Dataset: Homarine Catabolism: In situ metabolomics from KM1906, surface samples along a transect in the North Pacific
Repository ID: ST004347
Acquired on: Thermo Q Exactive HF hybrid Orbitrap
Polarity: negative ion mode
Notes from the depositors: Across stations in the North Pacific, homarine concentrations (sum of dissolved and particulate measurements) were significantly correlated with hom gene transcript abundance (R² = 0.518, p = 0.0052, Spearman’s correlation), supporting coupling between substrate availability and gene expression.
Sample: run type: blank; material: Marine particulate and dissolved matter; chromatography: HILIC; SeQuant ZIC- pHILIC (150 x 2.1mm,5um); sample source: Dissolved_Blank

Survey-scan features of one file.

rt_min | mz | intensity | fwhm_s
15.79 | 294.904 | 7.6e4 | 16
15.81 | 61.115 | 2.0e5 | 8
15.81 | 293.176 | 7.1e4 | 9
15.82 | 61.001 | 2.7e5 | 17
15.82 | 273.883 | 1.5e5 | 69
15.82 | 197.957 | 4.9e4 | 13
15.84 | 350.861 | 1.5e5 | 64
15.84 | 233.924 | 7.0e4 | 19
15.86 | 100.039 | 7.4e4 | 39
15.86 | 299.913 | 6.9e4 | 11
15.86 | 146.097 | 6.5e4 | 10
15.86 | 84.019 | 4.4e4 | 7
15.86 | 123.988 | 4.4e4 | 15
15.86 | 113.023 | 4.1e4 | 10
15.87 | 111.019 | 7.5e4 | 4
15.87 | 95.975 | 6.5e4 | 35
15.87 | 128.034 | 3.9e4 | 10
15.89 | 120.056 | 3.2e5 | 4
15.89 | 131.035 | 3.0e5 | 6
15.89 | 134.035 | 2.5e5 | 6
15.89 | 148.051 | 2.4e5 | 5
15.89 | 171.067 | 2.2e5 | 5
15.89 | 158.993 | 2.2e5 | 10
15.89 | 121.051 | 2.1e5 | 5
15.89 | 189.077 | 1.6e5 | 4
15.89 | 186.078 | 1.4e5 | 5
15.89 | 147.067 | 1.2e5 | 4
15.89 | 115.003 | 8.6e4 | 16
15.90 | 211.911 | 2.5e5 | 7
15.90 | 257.925 | 9.7e4 | 109
15.90 | 135.035 | 7.0e4 | 16
15.92 | 212.235 | 2.7e5 | 7
15.92 | 91.980 | 3.9e4 | 10
15.93 | 169.086 | 5.4e4 | 6
15.95 | 63.961 | 4.2e4 | 18
15.97 | 320.896 | 1.6e5 | 75
15.98 | 82.040 | 1.8e5 | 10
15.98 | 107.043 | 1.5e5 | 9
15.98 | 65.997 | 1.1e5 | 10
15.98 | 88.987 | 7.3e4 | 30
15.98 | 111.019 | 7.2e4 | 11
15.98 | 74.992 | 5.2e4 | 11
15.98 | 100.039 | 4.4e4 | 18
16.00 | 92.024 | 3.4e5 | 5
16.00 | 145.051 | 3.2e5 | 9
16.00 | 82.029 | 2.7e5 | 4
16.00 | 134.035 | 2.4e5 | 5
16.00 | 130.040 | 2.0e5 | 15
16.00 | 81.045 | 2.0e5 | 6
16.00 | 110.035 | 1.9e5 | 7
16.00 | 162.066 | 1.6e5 | 6
16.00 | 157.051 | 1.6e5 | 7
16.00 | 121.040 | 1.0e5 | 24
16.00 | 160.051 | 6.5e4 | 15
16.00 | 204.913 | 5.9e4 | 6
16.00 | 172.062 | 4.5e4 | 9
16.01 | 117.928 | 3.3e5 | 82
16.01 | 118.926 | 1.1e5 | 50
16.01 | 107.049 | 6.4e4 | 37
16.01 | 233.924 | 4.8e4 | 6
16.05 | 114.933 | 1.5e5 | 76
16.05 | 94.992 | 8.0e4 | 14
16.08 | 61.027 | 5.6e4 | 25
16.11 | 198.954 | 1.7e5 | 96
16.11 | 337.898 | 9.2e4 | 28
16.12 | 380.906 | 4.2e4 | 6
16.14 | 197.957 | 5.0e4 | 6
16.15 | 212.131 | 1.3e5 | 46
16.15 | 256.236 | 6.8e4 | 16
16.15 | 215.082 | 6.8e4 | 9
16.15 | 119.024 | 6.1e4 | 7
16.15 | 210.004 | 5.9e4 | 7
16.15 | 94.029 | 5.8e4 | 9
16.15 | 113.060 | 5.3e4 | 25
16.17 | 200.986 | 6.3e4 | 27
16.17 | 61.036 | 6.2e4 | 12
16.17 | 146.072 | 6.1e4 | 8
16.17 | 161.046 | 4.5e4 | 11
16.20 | 122.035 | 1.5e5 | 11
16.20 | 97.040 | 8.7e4 | 15
16.20 | 149.046 | 8.0e4 | 9
16.20 | 300.904 | 5.3e4 | 9
16.22 | 227.036 | 1.0e5 | 7
16.22 | 123.922 | 4.5e4 | 7
16.23 | 99.044 | 6.4e4 | 16
16.25 | 157.086 | 4.6e4 | 19
16.26 | 294.904 | 8.9e4 | 45
16.26 | 93.017 | 5.3e4 | 19
16.28 | 95.024 | 1.6e5 | 4
16.28 | 61.009 | 8.3e4 | 18
16.28 | 108.019 | 7.4e4 | 15
16.28 | 152.045 | 5.6e4 | 7
16.30 | 196.903 | 1.4e5 | 41
16.30 | 112.998 | 5.2e4 | 10
16.31 | 146.097 | 6.1e4 | 7
16.34 | 165.019 | 2.4e5 | 12
16.36 | 129.018 | 3.8e4 | 8
16.37 | 227.037 | 8.9e4 | 16
16.39 | 360.889 | 6.3e4 | 7
16.39 | 74.993 | 6.2e4 | 11
